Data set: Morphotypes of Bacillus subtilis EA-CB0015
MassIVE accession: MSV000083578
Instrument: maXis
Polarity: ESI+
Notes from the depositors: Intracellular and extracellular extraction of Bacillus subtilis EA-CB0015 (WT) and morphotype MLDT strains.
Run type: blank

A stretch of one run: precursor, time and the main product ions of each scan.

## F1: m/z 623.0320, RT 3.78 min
[269.9365,4]; [289.9411,7]; [290.9279,5]; [291.9362,5]; [311.9481,4]; [331.9537,12]; [351.9588,9]; [353.9552,6]; [373.9626,4]; [393.9692,22]; [395.9652,5]; [413.9756,16]; [415.9709,15]; [455.9872,22]; [457.9823,7]; [475.9930,25]; [477.9888,41]; [478.9881,5]; [540.0053,100]; [541.0067,12]; [558.0162,35]; [623.0317,91]

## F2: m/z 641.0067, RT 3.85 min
[173.0779,8]; [238.1092,8]; [258.8414,9]; [345.0353,7]; [412.9487,7]; [417.0001,9]; [468.1956,8]; [483.8117,7]; [518.0071,21]; [519.9877,8]; [540.0054,21]; [541.9908,8]; [562.0099,7]; [582.0277,12]; [586.8446,8]; [602.0273,100]; [603.0243,23]; [619.9657,9]; [622.0184,8]

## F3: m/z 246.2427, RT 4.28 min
[102.0590,7]; [106.0935,10]; [107.0790,6]; [110.0998,6]; [122.0220,5]; [124.0890,6]; [131.0958,5]; [132.0839,6]; [133.1025,5]; [156.1713,5]; [157.1459,5]; [163.0052,5]; [163.0276,4]; [180.1747,9]; [187.0072,5]; [202.2189,5]; [203.1432,6]; [205.1055,5]; [220.9999,5]; [226.1839,7]; [228.2327,14]; [246.2406,100]

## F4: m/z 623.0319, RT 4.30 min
[287.9465,5]; [289.9427,8]; [290.9284,5]; [329.9589,5]; [331.9539,13]; [351.9589,9]; [353.9529,5]; [373.9624,5]; [393.9701,24]; [395.9656,4]; [413.9750,17]; [415.9720,17]; [455.9873,22]; [457.9826,8]; [475.9920,24]; [477.9885,41]; [478.9868,6]; [540.0053,100]; [541.0082,12]; [558.0161,35]; [559.0165,4]; [623.0316,98]

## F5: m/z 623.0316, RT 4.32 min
[269.9373,5]; [289.9422,7]; [290.9263,5]; [291.9374,4]; [329.9575,4]; [331.9536,12]; [351.9584,8]; [353.9558,4]; [393.9684,21]; [395.9667,5]; [413.9758,16]; [415.9707,14]; [455.9867,20]; [457.9828,6]; [475.9935,24]; [477.9871,42]; [478.9888,5]; [540.0049,100]; [541.0079,11]; [558.0165,36]; [623.0304,88]

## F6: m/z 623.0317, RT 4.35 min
[269.9361,4]; [287.9463,5]; [289.9423,7]; [329.9567,5]; [331.9526,10]; [351.9582,7]; [353.9551,5]; [373.9648,4]; [393.9708,20]; [395.9633,5]; [413.9747,16]; [415.9730,13]; [455.9870,23]; [457.9819,7]; [475.9919,24]; [477.9896,39]; [478.9876,6]; [540.0051,100]; [541.0082,12]; [558.0164,34]; [559.0217,5]; [623.0313,93]

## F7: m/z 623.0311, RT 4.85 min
[287.9466,6]; [289.9429,9]; [290.9281,5]; [291.9391,5]; [331.9521,14]; [333.9461,4]; [351.9592,10]; [352.9432,4]; [353.9537,4]; [393.9688,23]; [395.9647,5]; [413.9759,18]; [415.9719,14]; [455.9870,21]; [457.9847,8]; [475.9923,23]; [477.9890,39]; [478.9835,4]; [540.0045,100]; [541.0085,11]; [558.0154,36]; [623.0327,88]

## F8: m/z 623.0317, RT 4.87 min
[269.9362,5]; [287.9463,5]; [289.9435,8]; [290.9262,5]; [291.9361,5]; [331.9523,13]; [333.9498,5]; [351.9590,10]; [353.9533,6]; [373.9633,5]; [393.9693,27]; [413.9763,17]; [415.9714,17]; [455.9865,22]; [457.9826,8]; [475.9937,24]; [477.9896,42]; [540.0059,100]; [541.0083,10]; [558.0173,34]; [559.0197,5]; [623.0319,89]

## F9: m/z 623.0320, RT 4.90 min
[287.9463,6]; [289.9426,11]; [291.9373,5]; [329.9566,4]; [331.9526,15]; [351.9608,9]; [353.9543,5]; [373.9639,5]; [393.9703,25]; [395.9685,5]; [413.9781,16]; [415.9724,16]; [455.9864,24]; [457.9827,7]; [475.9935,26]; [477.9890,41]; [478.9839,5]; [540.0060,100]; [541.0096,13]; [558.0167,35]; [559.0179,5]; [623.0321,88]

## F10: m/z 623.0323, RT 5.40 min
[269.9350,5]; [287.9460,5]; [289.9419,7]; [290.9275,6]; [329.9573,5]; [331.9545,11]; [333.9507,4]; [351.9583,12]; [353.9554,5]; [393.9696,24]; [395.9648,5]; [413.9767,17]; [415.9718,14]; [455.9856,22]; [457.9825,8]; [475.9924,25]; [477.9879,40]; [478.9815,5]; [540.0067,100]; [541.0078,11]; [558.0167,35]; [623.0322,89]

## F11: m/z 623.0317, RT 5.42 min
[269.9374,4]; [287.9470,5]; [289.9418,7]; [290.9273,4]; [291.9387,5]; [329.9565,5]; [331.9521,12]; [333.9497,4]; [351.9597,10]; [373.9638,5]; [393.9699,23]; [395.9666,4]; [413.9751,15]; [415.9707,14]; [455.9857,20]; [457.9829,7]; [475.9931,24]; [477.9880,41]; [540.0048,100]; [541.0089,11]; [558.0161,36]; [623.0314,93]

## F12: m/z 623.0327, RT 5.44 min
[269.9359,6]; [289.9434,7]; [291.9376,5]; [329.9558,5]; [331.9526,13]; [333.9494,5]; [351.9575,11]; [353.9564,5]; [393.9689,23]; [395.9648,5]; [413.9740,15]; [415.9705,15]; [455.9862,22]; [457.9811,6]; [475.9916,23]; [477.9874,41]; [478.9882,5]; [540.0046,100]; [541.0088,11]; [558.0177,33]; [559.0228,6]; [623.0311,89]

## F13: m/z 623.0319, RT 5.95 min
[289.9427,10]; [290.9268,4]; [329.9569,5]; [331.9525,15]; [333.9467,5]; [351.9586,10]; [352.9440,4]; [353.9523,6]; [373.9649,5]; [393.9702,26]; [395.9644,5]; [413.9761,18]; [415.9689,12]; [455.9866,21]; [457.9854,7]; [475.9920,26]; [477.9881,41]; [478.9919,5]; [540.0056,100]; [541.0077,11]; [558.0157,34]; [623.0322,82]

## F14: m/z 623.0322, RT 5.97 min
[125.9952,5]; [269.9387,5]; [289.9432,8]; [290.9270,4]; [291.9381,5]; [331.9530,13]; [351.9591,10]; [352.9436,4]; [353.9535,5]; [393.9688,25]; [395.9633,6]; [413.9762,16]; [415.9710,12]; [455.9854,20]; [457.9813,7]; [475.9935,21]; [477.9882,40]; [478.9904,5]; [540.0057,100]; [541.0081,13]; [558.0159,32]; [623.0312,86]

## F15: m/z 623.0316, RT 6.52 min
[269.9366,5]; [287.9456,5]; [289.9429,8]; [290.9227,5]; [331.9524,12]; [351.9584,10]; [353.9570,5]; [373.9621,5]; [393.9705,26]; [395.9640,5]; [413.9752,18]; [415.9689,16]; [455.9860,19]; [457.9832,6]; [475.9925,22]; [477.9882,42]; [478.9849,5]; [540.0054,100]; [541.0115,12]; [558.0161,32]; [559.0159,5]; [623.0327,90]

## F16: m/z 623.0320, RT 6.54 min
[125.9930,5]; [287.9468,5]; [289.9423,7]; [290.9251,5]; [291.9385,5]; [309.9516,5]; [331.9519,12]; [351.9575,10]; [353.9558,6]; [373.9644,5]; [393.9695,23]; [413.9741,17]; [415.9710,15]; [455.9870,21]; [457.9853,7]; [475.9919,25]; [477.9893,36]; [478.9873,5]; [540.0066,100]; [541.0081,11]; [558.0165,34]; [623.0324,86]

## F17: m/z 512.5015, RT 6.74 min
[95.0903,6]; [97.0722,7]; [98.9907,6]; [111.1170,5]; [130.0875,6]; [215.9813,5]; [248.8707,6]; [256.2616,44]; [257.2662,19]; [265.0670,6]; [273.1718,5]; [274.2673,9]; [283.2638,100]; [284.2701,10]; [289.2336,6]; [341.3005,21]; [381.1142,5]

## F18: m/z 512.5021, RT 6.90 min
[102.1005,6]; [149.1391,4]; [173.0091,5]; [207.9255,5]; [217.1561,4]; [226.2536,4]; [227.0174,5]; [256.2635,96]; [257.2652,30]; [274.2793,21]; [283.2608,100]; [284.2330,4]; [284.2647,25]; [302.9373,5]; [303.7921,4]; [305.9250,4]; [311.1454,4]; [512.4999,30]

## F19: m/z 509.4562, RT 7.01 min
[151.1318,5]; [220.0575,4]; [244.9796,6]; [256.2646,100]; [269.1696,4]; [274.2714,9]; [283.2617,87]; [284.2628,5]; [341.1578,5]; [427.7894,4]; [461.2568,4]; [507.2755,20]

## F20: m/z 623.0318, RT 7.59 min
[269.9330,5]; [287.9459,7]; [289.9411,7]; [290.9266,5]; [329.9561,5]; [331.9529,14]; [351.9597,9]; [353.9543,5]; [373.9615,6]; [393.9682,27]; [395.9634,5]; [413.9754,14]; [415.9710,16]; [455.9849,25]; [457.9813,9]; [475.9928,24]; [477.9882,41]; [478.9876,6]; [540.0060,100]; [541.0085,13]; [558.0166,34]; [623.0320,91]

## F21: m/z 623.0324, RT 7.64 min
[287.9483,5]; [289.9424,9]; [291.9395,6]; [309.9550,5]; [329.9564,5]; [331.9520,16]; [333.9472,5]; [351.9593,9]; [353.9548,6]; [393.9700,27]; [395.9625,5]; [413.9763,15]; [415.9712,13]; [455.9843,23]; [457.9783,7]; [475.9913,27]; [477.9882,40]; [478.9878,6]; [540.0056,100]; [541.0051,13]; [558.0151,41]; [623.0328,83]

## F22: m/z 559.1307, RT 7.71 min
[132.1078,5]; [167.0535,5]; [184.8910,5]; [187.0952,5]; [223.0627,9]; [225.0576,10]; [227.0427,9]; [229.0414,6]; [256.2635,22]; [257.2620,11]; [285.0173,5]; [287.0099,9]; [299.0565,10]; [300.0583,11]; [301.0592,6]; [356.0633,5]; [357.0790,7]; [358.0778,5]; [556.4794,5]; [556.5306,10]; [557.5361,10]; [559.1299,100]

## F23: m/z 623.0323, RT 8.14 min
[269.9361,5]; [289.9437,9]; [290.9273,5]; [291.9363,5]; [331.9539,13]; [333.9491,5]; [349.9604,5]; [351.9592,9]; [353.9537,8]; [393.9682,25]; [395.9679,5]; [413.9761,17]; [415.9709,18]; [455.9852,23]; [457.9828,6]; [475.9919,24]; [477.9888,37]; [478.9886,5]; [540.0047,100]; [541.0093,12]; [558.0162,34]; [623.0329,87]

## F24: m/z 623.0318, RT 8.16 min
[125.9954,5]; [269.9355,5]; [287.9462,5]; [289.9470,7]; [290.9281,5]; [329.9568,5]; [331.9526,15]; [351.9592,7]; [352.9474,5]; [393.9668,24]; [395.9650,6]; [413.9766,15]; [415.9709,17]; [455.9866,24]; [457.9804,7]; [475.9910,18]; [477.9880,36]; [478.9887,6]; [540.0054,100]; [541.0095,12]; [558.0169,37]; [623.0311,92]

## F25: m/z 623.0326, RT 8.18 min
[125.9941,5]; [287.9468,5]; [289.9427,7]; [290.9269,5]; [291.9373,5]; [311.9475,4]; [331.9538,18]; [333.9504,5]; [351.9594,8]; [353.9513,5]; [393.9695,21]; [413.9765,15]; [415.9733,16]; [455.9868,21]; [457.9819,7]; [475.9931,22]; [477.9877,36]; [478.9873,5]; [540.0063,100]; [541.0106,10]; [558.0161,38]; [623.0343,78]

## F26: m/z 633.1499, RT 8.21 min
[169.0559,6]; [223.0623,12]; [224.0598,5]; [225.0406,9]; [226.0468,6]; [227.0390,10]; [267.9980,5]; [286.0022,4]; [287.0060,7]; [299.0614,9]; [300.0561,7]; [301.0655,7]; [304.0206,4]; [355.0594,6]; [356.0731,5]; [357.0652,17]; [358.0739,6]; [359.0407,5]; [359.0683,4]; [361.0228,9]; [362.0274,4]; [633.1493,100]

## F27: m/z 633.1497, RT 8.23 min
[167.0584,8]; [169.0503,8]; [184.8903,5]; [209.0648,4]; [223.0632,16]; [224.0631,6]; [225.0475,17]; [227.0508,4]; [285.0105,7]; [287.0092,8]; [299.0563,10]; [300.0655,8]; [301.0591,12]; [305.0201,7]; [355.0686,14]; [356.0673,9]; [357.0634,20]; [358.0806,7]; [361.0247,12]; [375.0763,6]; [537.4891,5]; [633.1519,100]

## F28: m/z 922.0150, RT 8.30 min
[107.9702,5]; [124.0908,5]; [160.0793,5]; [198.9795,4]; [225.9858,5]; [229.0524,4]; [239.1609,4]; [271.1245,6]; [286.8160,4]; [295.9074,4]; [356.0279,4]; [397.1661,4]; [422.1306,3]; [431.9318,4]; [523.4606,4]; [537.4901,4]; [551.6791,4]; [677.9741,3]; [753.4619,7]; [790.0385,5]; [828.2399,4]; [922.0138,100]

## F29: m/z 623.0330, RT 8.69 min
[289.9438,8]; [290.9267,5]; [311.9470,4]; [331.9524,12]; [333.9460,5]; [351.9600,11]; [353.9557,5]; [373.9648,4]; [393.9700,21]; [395.9689,4]; [413.9760,15]; [415.9702,13]; [455.9851,22]; [457.9861,5]; [475.9936,25]; [477.9885,41]; [478.9907,6]; [540.0054,100]; [541.0089,14]; [558.0161,34]; [559.0217,5]; [623.0317,90]

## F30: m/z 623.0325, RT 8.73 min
[125.9930,5]; [287.9462,5]; [289.9424,8]; [291.9394,5]; [329.9582,5]; [331.9516,12]; [351.9582,10]; [353.9553,6]; [373.9594,5]; [393.9695,28]; [395.9635,4]; [413.9763,18]; [415.9730,17]; [455.9850,23]; [457.9831,8]; [475.9935,25]; [477.9888,41]; [478.9854,6]; [540.0058,100]; [541.0068,13]; [558.0151,30]; [623.0313,93]

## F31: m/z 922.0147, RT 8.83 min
[109.1029,5]; [176.0291,4]; [178.9022,6]; [184.8932,7]; [198.9740,5]; [225.2448,4]; [257.1491,4]; [261.1461,4]; [271.1239,4]; [284.8195,7]; [303.0297,4]; [332.9564,4]; [475.0463,4]; [539.5174,4]; [551.5007,6]; [583.0710,4]; [753.4811,9]; [754.3986,4]; [789.8242,4]; [789.9763,5]; [804.4042,5]; [922.0067,100]

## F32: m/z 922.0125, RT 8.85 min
[151.1516,5]; [170.0726,4]; [190.9015,5]; [195.0022,3]; [195.1055,3]; [198.9756,12]; [208.9147,3]; [224.0639,4]; [239.0806,4]; [242.8497,3]; [298.8982,4]; [391.2848,4]; [463.3651,4]; [587.5782,3]; [589.2120,4]; [657.4122,3]; [693.4327,3]; [753.4868,10]; [754.4805,7]; [762.5517,4]; [853.3701,3]; [922.0157,100]

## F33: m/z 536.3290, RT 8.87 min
[147.1181,7]; [253.0421,100]; [254.0463,16]; [271.0518,8]; [282.2770,6]; [309.1037,90]; [310.1063,15]; [327.1148,7]; [365.1661,77]; [366.1693,16]; [383.1766,4]; [421.2289,10]

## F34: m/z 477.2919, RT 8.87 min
[147.1190,8]; [253.0415,100]; [254.0469,12]; [271.0528,6]; [309.1038,40]; [310.1050,8]; [365.1639,14]

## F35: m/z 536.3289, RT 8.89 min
[95.0900,4]; [253.0412,97]; [254.0475,14]; [271.0519,10]; [282.2763,18]; [283.2827,5]; [309.1041,100]; [310.1051,17]; [327.1172,8]; [365.1267,6]; [365.1648,74]; [366.1715,14]

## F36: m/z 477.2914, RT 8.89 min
[97.1078,5]; [107.0837,5]; [123.1283,4]; [147.1206,23]; [194.9757,5]; [225.0392,5]; [253.0412,100]; [254.0330,8]; [271.0521,10]; [309.1020,41]; [310.1065,7]; [365.1652,18]; [366.1715,6]; [367.1701,7]

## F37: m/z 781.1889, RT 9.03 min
[167.0589,5]; [168.0576,5]; [223.0629,16]; [224.0667,5]; [225.0597,6]; [285.0082,7]; [287.0120,5]; [297.0792,5]; [299.0633,15]; [300.0569,10]; [301.0568,15]; [355.0690,24]; [356.0716,19]; [357.0674,16]; [358.0680,5]; [359.0270,11]; [359.0676,7]; [360.0210,7]; [361.0263,13]; [372.1032,5]; [374.0912,7]; [781.1913,100]

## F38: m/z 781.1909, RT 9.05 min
[167.0554,7]; [223.0616,18]; [225.0526,8]; [227.0386,7]; [285.0107,7]; [287.0065,7]; [299.0624,19]; [300.0570,7]; [301.0512,12]; [302.0612,5]; [355.0685,22]; [356.0680,25]; [357.0685,18]; [358.0674,7]; [359.0307,12]; [360.0284,8]; [361.0223,15]; [371.1043,6]; [430.0965,5]; [523.4682,7]; [537.4819,5]; [781.1883,100]

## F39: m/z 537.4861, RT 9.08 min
[105.0706,6]; [217.1854,6]; [253.0452,58]; [254.0504,8]; [256.2627,10]; [271.0581,8]; [281.2895,14]; [282.2453,9]; [282.2798,100]; [283.2930,18]; [299.3085,12]; [309.1030,47]; [310.1067,10]; [311.2953,7]; [336.8002,15]; [354.8172,7]; [365.1643,19]; [366.1630,8]; [381.7935,9]; [408.7950,7]; [421.2310,10]; [537.4889,17]

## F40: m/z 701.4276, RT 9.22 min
[109.1061,5]; [121.1049,6]; [123.0565,5]; [177.0781,6]; [178.9136,5]; [195.0015,12]; [299.0625,6]; [300.2184,5]; [355.0510,5]; [359.0321,7]; [366.0931,5]; [371.0983,5]; [373.0839,5]; [393.2259,8]; [429.0899,8]; [532.4622,5]; [537.2492,7]; [537.4783,6]; [559.5036,6]; [657.4375,7]; [698.6785,5]; [701.4260,100]

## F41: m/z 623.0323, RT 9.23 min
[125.9922,5]; [287.9496,6]; [289.9421,7]; [290.9283,6]; [331.9539,10]; [333.9446,6]; [351.9611,7]; [353.9540,8]; [373.9625,6]; [393.9688,22]; [395.9633,6]; [413.9744,18]; [415.9686,17]; [455.9887,21]; [457.9819,6]; [475.9931,24]; [477.9896,43]; [478.9927,6]; [540.0052,100]; [541.0101,11]; [558.0173,35]; [623.0330,88]

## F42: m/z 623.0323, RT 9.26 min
[204.9728,6]; [269.9342,5]; [289.9435,8]; [290.9275,6]; [329.9554,6]; [331.9537,17]; [333.9475,6]; [351.9596,12]; [352.9452,5]; [373.9651,6]; [393.9705,20]; [395.9663,5]; [413.9766,16]; [415.9720,14]; [455.9876,21]; [457.9817,8]; [475.9910,28]; [477.9897,40]; [540.0056,100]; [541.0056,10]; [558.0159,34]; [623.0330,76]

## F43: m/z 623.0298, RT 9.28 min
[245.9374,6]; [269.9386,5]; [287.9490,5]; [289.9424,8]; [290.9283,5]; [329.9593,6]; [331.9526,12]; [351.9612,8]; [373.9646,5]; [393.9706,24]; [395.9665,5]; [413.9744,18]; [415.9725,16]; [455.9870,22]; [457.9857,6]; [475.9938,25]; [477.9893,46]; [478.9897,8]; [540.0083,100]; [541.0162,12]; [558.0200,31]; [623.0366,80]

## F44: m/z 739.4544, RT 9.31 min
[167.0591,6]; [198.9758,100]; [207.1416,5]; [221.0819,6]; [239.1444,6]; [299.0661,21]; [300.0625,9]; [327.1264,6]; [334.2964,6]; [337.2195,5]; [355.2795,5]; [359.0241,7]; [423.1920,7]; [523.4717,19]; [524.4712,8]; [551.4980,17]; [552.4957,7]; [569.3241,7]; [623.3990,6]; [647.4168,11]; [737.3655,6]; [739.4551,34]

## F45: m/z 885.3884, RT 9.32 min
[171.0840,5]; [179.0898,5]; [190.8970,14]; [191.0842,5]; [195.0016,100]; [195.0892,4]; [196.0081,5]; [234.1815,6]; [247.0245,4]; [284.8104,6]; [307.1406,4]; [394.9530,4]; [475.2275,5]; [523.4677,13]; [545.4554,7]; [562.9178,5]; [717.4149,6]; [717.4788,14]; [718.4870,6]; [739.4474,7]; [740.4238,5]; [743.4804,4]

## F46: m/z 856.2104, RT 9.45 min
[195.0044,10]; [223.0618,16]; [225.0574,11]; [241.0898,8]; [285.0118,11]; [299.0606,16]; [301.0526,17]; [302.0637,8]; [316.9201,8]; [355.0706,27]; [356.0671,26]; [357.0631,42]; [358.0647,25]; [359.0295,20]; [359.0619,8]; [361.0259,19]; [362.0240,14]; [372.0981,9]; [373.1005,8]; [375.0765,13]; [430.0806,10]; [856.2150,100]

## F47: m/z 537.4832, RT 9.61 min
[161.0765,9]; [167.0550,9]; [253.0460,11]; [256.2310,11]; [256.2664,15]; [281.2990,20]; [282.2786,100]; [283.2625,11]; [299.0604,15]; [299.3004,27]; [301.0617,9]; [309.1036,14]; [318.7848,18]; [326.8169,12]; [336.8171,16]; [344.9790,10]; [354.8091,12]; [363.7856,9]; [365.1675,12]; [408.7940,17]; [426.8007,20]; [537.4854,10]

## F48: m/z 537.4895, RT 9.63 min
[95.0864,9]; [209.0795,9]; [253.0423,21]; [256.2617,16]; [281.0450,9]; [281.2919,14]; [282.2358,15]; [282.2802,100]; [283.2687,37]; [284.2968,12]; [299.0616,16]; [307.1100,10]; [309.1034,21]; [311.2580,11]; [318.7862,10]; [327.3319,9]; [336.8029,20]; [354.8141,14]; [365.1747,22]; [381.7979,25]; [415.8126,9]; [426.8024,12]

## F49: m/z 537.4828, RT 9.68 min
[111.0111,7]; [181.0849,7]; [209.0784,16]; [221.1078,7]; [253.0394,18]; [256.2653,17]; [281.2912,10]; [282.2779,100]; [283.2754,15]; [284.2936,11]; [299.0620,8]; [299.3026,18]; [301.8156,9]; [309.1060,20]; [311.2893,19]; [318.7837,18]; [336.8000,16]; [343.8270,11]; [354.8042,7]; [381.7998,17]; [408.7791,11]; [426.8037,10]

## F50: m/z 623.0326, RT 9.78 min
[269.9351,6]; [287.9419,9]; [289.9406,11]; [291.9358,6]; [331.9513,13]; [333.9497,6]; [351.9574,14]; [352.9442,7]; [373.9610,8]; [393.9712,27]; [395.9662,7]; [413.9745,21]; [415.9718,15]; [455.9851,19]; [457.9843,6]; [475.9914,29]; [477.9863,41]; [478.9854,5]; [540.0038,100]; [541.0076,11]; [558.0149,31]; [623.0308,86]

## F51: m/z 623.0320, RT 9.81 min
[289.9416,8]; [309.9505,6]; [311.9515,8]; [329.9579,7]; [331.9554,12]; [351.9595,10]; [352.9446,6]; [353.9544,6]; [373.9606,6]; [393.9739,26]; [413.9769,18]; [415.9693,20]; [455.9859,25]; [457.9833,9]; [475.9943,24]; [477.9872,48]; [478.9927,9]; [540.0071,100]; [541.0095,14]; [558.0148,35]; [559.0223,6]; [623.0303,85]

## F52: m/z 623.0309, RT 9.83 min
[269.9330,6]; [287.9451,8]; [289.9409,6]; [329.9598,8]; [331.9575,19]; [351.9578,14]; [353.9543,10]; [354.9371,6]; [373.9598,9]; [391.9767,6]; [393.9714,20]; [395.9670,6]; [413.9764,18]; [415.9738,17]; [455.9836,24]; [457.9806,6]; [475.9943,30]; [477.9887,40]; [540.0047,100]; [541.0166,14]; [558.0143,37]; [623.0330,82]

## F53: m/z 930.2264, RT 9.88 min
[223.0593,18]; [224.0679,11]; [225.0452,14]; [287.0153,13]; [297.0747,14]; [299.0602,27]; [300.0681,13]; [301.0590,16]; [302.0648,11]; [355.0676,55]; [356.0675,41]; [357.0688,70]; [358.0648,21]; [359.0227,27]; [360.0403,25]; [361.0246,31]; [371.0981,26]; [372.0965,23]; [373.0902,32]; [374.1053,19]; [431.0840,16]; [930.2242,100]

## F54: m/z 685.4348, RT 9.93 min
[107.9481,7]; [132.1036,7]; [181.0820,7]; [193.0534,7]; [196.0760,7]; [209.0723,8]; [215.0181,8]; [219.0977,8]; [225.0314,7]; [283.1450,7]; [317.1737,7]; [321.1229,8]; [323.1517,6]; [339.1361,7]; [341.1480,7]; [351.1496,6]; [351.3203,7]; [417.2610,8]; [548.3251,7]; [585.5001,6]; [682.6298,8]; [685.4326,100]

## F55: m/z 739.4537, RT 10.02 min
[121.0670,8]; [125.0799,6]; [153.0976,8]; [165.0927,7]; [176.9914,7]; [197.0805,13]; [198.9741,100]; [199.9807,10]; [209.0789,8]; [216.9826,8]; [285.2459,11]; [301.2029,7]; [313.2874,9]; [409.1639,9]; [462.2157,9]; [523.4004,7]; [523.4643,23]; [551.4926,12]; [552.5249,8]; [565.5420,7]; [665.4067,7]; [739.4559,40]

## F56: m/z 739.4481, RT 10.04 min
[124.9441,10]; [145.0220,6]; [176.9935,5]; [195.0040,11]; [198.9756,100]; [199.9818,5]; [216.9929,13]; [225.0492,6]; [267.1228,10]; [279.1447,5]; [285.2476,6]; [287.1935,5]; [321.1460,5]; [375.9304,5]; [461.2235,6]; [462.2454,6]; [489.2672,10]; [523.4511,5]; [524.4722,8]; [551.4842,9]; [737.4827,8]; [739.4484,50]

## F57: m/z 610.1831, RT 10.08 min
[149.0484,12]; [167.0564,40]; [221.0849,13]; [239.0939,95]; [240.0972,20]; [266.9970,12]; [281.0510,11]; [285.0084,71]; [286.0072,16]; [287.0060,11]; [299.0606,73]; [300.0612,18]; [301.0565,11]; [303.0194,20]; [344.9763,13]; [355.0684,100]; [356.0695,34]; [357.0685,18]; [373.0796,11]; [415.0374,11]; [418.9925,30]; [419.9937,11]

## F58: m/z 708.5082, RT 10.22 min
[249.1122,4]; [251.1228,5]; [383.1551,5]; [439.1348,5]; [439.2011,42]; [440.2083,7]; [495.2649,97]; [496.2679,22]; [497.2715,12]; [551.3263,100]; [552.3273,38]; [553.3309,9]; [607.3878,84]; [608.3951,30]; [609.3957,8]; [663.4456,34]; [664.4563,17]; [665.4575,7]

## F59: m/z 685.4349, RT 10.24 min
[685.4346,100]

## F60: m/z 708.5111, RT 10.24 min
[439.2040,21]; [440.2050,6]; [495.2650,100]; [496.2653,28]; [497.2731,5]; [551.3281,89]; [552.3323,34]; [553.3348,8]; [607.3898,71]; [608.3931,32]; [609.3921,8]; [663.4539,39]; [664.4564,18]
